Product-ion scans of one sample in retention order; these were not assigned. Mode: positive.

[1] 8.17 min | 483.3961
[194.133 6; 321.279 55; 322.283 13; 399.326 7; 451.355 4; 453.371 18; 454.383 7; 465.371 8; 480.317 11; 480.350 9; 481.365 100]

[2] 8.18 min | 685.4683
[87.049 51; 99.084 46; 103.043 58; 108.089 90; 115.079 69; 117.094 91; 157.126 85; 175.136 100; 186.127 43; 233.178 73; 419.227 42; 447.291 50; 656.949 40; 683.480 38]

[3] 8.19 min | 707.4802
[87.049 22; 103.042 41; 115.079 25; 117.095 100; 131.073 33; 157.124 24; 175.135 62; 233.177 38; 389.250 25; 424.327 24; 667.421 21; 678.952 26; 679.458 21; 695.422 22]

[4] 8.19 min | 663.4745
[87.048 51; 99.084 28; 103.042 19; 108.090 55; 115.079 21; 117.095 51; 137.110 41; 157.125 38; 166.130 25; 175.136 59; 233.178 19; 375.203 21; 634.426 20; 661.463 100]

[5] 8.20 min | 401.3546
[81.074 7; 95.089 8; 97.069 62; 109.068 100; 121.105 8; 123.084 16; 133.105 7; 135.120 8; 147.120 8; 149.135 8; 177.131 9; 299.239 14; 365.323 9; 383.333 26]

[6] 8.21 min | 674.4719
[103.042 62; 115.078 33; 117.093 77; 147.068 47; 157.126 50; 175.135 72; 361.187 52; 419.226 82; 477.270 92; 535.309 55; 593.353 100; 651.390 78; 670.933 33; 671.432 44]

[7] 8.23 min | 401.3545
[81.074 7; 95.090 9; 97.069 64; 109.069 100; 109.104 7; 121.105 9; 123.084 17; 133.105 8; 135.120 8; 149.136 7; 161.136 7; 177.131 8; 299.240 13; 383.333 22]

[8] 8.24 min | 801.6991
[97.069 3; 109.068 4; 299.239 3; 383.333 12; 384.336 4; 401.343 100; 402.347 31; 403.350 4]

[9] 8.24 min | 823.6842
[117.095 3; 423.325 100; 424.329 27; 425.331 4; 441.336 48; 442.338 15; 821.995 6]

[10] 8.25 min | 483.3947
[321.280 14; 481.275 11; 481.369 100]

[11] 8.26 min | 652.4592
[103.042 37; 117.095 100; 157.124 58; 175.139 51; 233.177 56; 375.199 54; 491.286 52; 549.325 40; 607.369 73; 649.427 58; 649.477 55; 650.076 35; 650.415 36; 650.487 45]

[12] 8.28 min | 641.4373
[87.049 30; 117.058 33; 117.092 54; 175.136 63; 186.128 29; 233.173 23; 331.176 22; 389.255 26; 447.257 30; 563.336 22; 581.380 19; 612.419 100; 612.909 30; 613.415 25]

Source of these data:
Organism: Mus musculus
Instrument: impact
Infection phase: post
Health: healthy
Treatment: uninfected control
Time: day 28 post-infection
Extract: 50% methanol
Material: feces
Method: LC-MS C18 positive ESI, maXis Impact
Latitude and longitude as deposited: 32.84 N, 117.26 W
Keywords: Chagas, fecal, Trypanosoma cruzi
Accession: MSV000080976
